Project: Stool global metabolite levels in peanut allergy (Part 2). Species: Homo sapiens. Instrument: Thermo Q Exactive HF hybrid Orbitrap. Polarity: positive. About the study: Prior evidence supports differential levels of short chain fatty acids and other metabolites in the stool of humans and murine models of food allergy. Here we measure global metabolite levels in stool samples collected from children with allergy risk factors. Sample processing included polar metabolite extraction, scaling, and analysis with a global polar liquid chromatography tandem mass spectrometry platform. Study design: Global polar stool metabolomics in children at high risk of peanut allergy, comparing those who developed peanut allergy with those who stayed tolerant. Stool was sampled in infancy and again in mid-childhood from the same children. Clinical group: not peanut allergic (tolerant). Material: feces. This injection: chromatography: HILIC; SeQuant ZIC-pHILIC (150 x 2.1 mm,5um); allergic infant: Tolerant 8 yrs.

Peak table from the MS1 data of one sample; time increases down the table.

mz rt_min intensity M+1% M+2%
83.061 0.16 1.4e6 - -
100.076 0.24 1.3e6 2 -
114.092 0.27 1.8e6 2 -
135.102 1.92 1.1e6 3 -
144.982 2.30 1.3e6 - -
128.954 2.39 2.2e6 0 -
89.108 2.50 1.2e6 - -
212.095 2.59 4.4e6 4 2
171.113 2.62 7.2e5 3 -
388.342 2.79 2.4e7 21 1
371.316 2.79 2.2e7 19 1
338.342 2.79 1.2e6 17 -
316.285 2.82 4.0e7 17 -
299.258 2.82 2.7e7 17 1
283.263 2.82 5.9e6 8 -
318.300 2.85 9.8e6 11 1
314.269 2.85 2.7e6 10 -
174.128 2.85 2.3e6 8 -
284.295 2.85 1.1e6 14 -
326.306 2.85 8.7e5 17 -
288.254 2.88 1.6e6 10 -
279.232 2.91 3.7e6 9 -
295.227 2.91 3.4e6 9 -
328.321 2.91 1.7e6 12 -
271.227 2.91 9.2e5 13 -
517.244 2.95 3.5e7 24 2
534.271 2.95 9.7e6 18 2
297.243 2.95 7.5e6 10 -
330.264 2.95 3.2e6 9 -
300.290 2.95 2.8e6 12 -
281.248 2.95 1.2e6 9 -
332.280 2.97 3.6e6 11 -
149.024 2.97 1.8e6 6 -
404.207 3.00 1.4e7 11 1
223.097 3.00 1.2e7 8 -
177.055 3.00 4.9e6 6 -
387.181 3.00 2.6e6 12 -
315.253 3.00 1.4e6 - -
334.295 3.00 1.2e6 17 -
473.219 3.00 8.3e5 27 -
336.144 3.00 7.6e5 - -
317.269 3.04 2.8e6 12 -
387.180 3.04 2.2e6 15 -
313.238 3.04 1.2e6 17 -
475.235 3.04 8.2e5 24 -
300.160 3.07 5.9e6 9 -
457.223 3.07 8.1e5 24 -
760.963 3.09 9.5e5 21 -
498.310 3.09 8.9e5 64 -
591.318 3.09 8.8e5 - -
512.984 3.12 8.0e5 - -
694.423 3.15 3.1e6 52 -
716.435 3.15 2.4e6 60 -
738.449 3.15 1.8e6 67 -
461.254 3.15 9.6e5 31 -
512.988 3.15 9.4e5 71 -
527.660 3.15 8.4e5 80 -
443.274 3.15 7.5e5 42 -
780.460 3.15 7.3e5 - -
370.205 3.15 7.0e5 16 -
319.165 3.18 2.7e7 11 1
672.410 3.18 4.1e6 50 -
399.248 3.18 1.4e6 37 -
760.461 3.18 1.2e6 36 -
421.260 3.18 1.0e6 37 -
483.635 3.18 8.0e5 54 -
542.339 3.18 7.1e5 74 -
408.312 3.21 2.3e6 19 -
225.196 3.21 1.5e6 11 -
562.847 3.21 1.5e6 - -
302.176 3.21 7.6e5 - -
606.370 3.24 4.9e6 55 -
650.397 3.24 4.6e6 65 -
672.909 3.24 2.3e6 44 -
212.128 3.24 2.2e6 8 -
348.275 3.24 2.2e6 17 -
694.926 3.24 2.0e6 14 -
391.285 3.24 1.6e6 24 -
377.233 3.24 1.5e6 24 -
652.410 3.24 1.3e6 28 -
420.230 3.24 1.0e6 24 -
518.822 3.24 8.9e5 33 -
229.144 3.24 8.9e5 - -
246.170 3.24 8.7e5 11 -
782.475 3.24 8.3e5 41 -
355.220 3.24 7.5e5 30 -
357.236 3.24 7.3e5 35 -
213.160 3.27 1.3e7 6 -
210.113 3.27 1.2e7 7 -
171.149 3.27 7.9e6 7 -
628.384 3.27 5.2e6 54 -
584.357 3.27 5.0e6 54 -
562.344 3.27 5.0e6 40 -
564.360 3.27 4.9e6 21 5
540.330 3.27 2.9e6 20 -
648.383 3.27 2.3e6 31 -
692.408 3.27 1.8e6 30 -
399.246 3.27 1.4e6 39 -
194.118 3.27 1.3e6 9 -
736.433 3.27 1.1e6 31 -
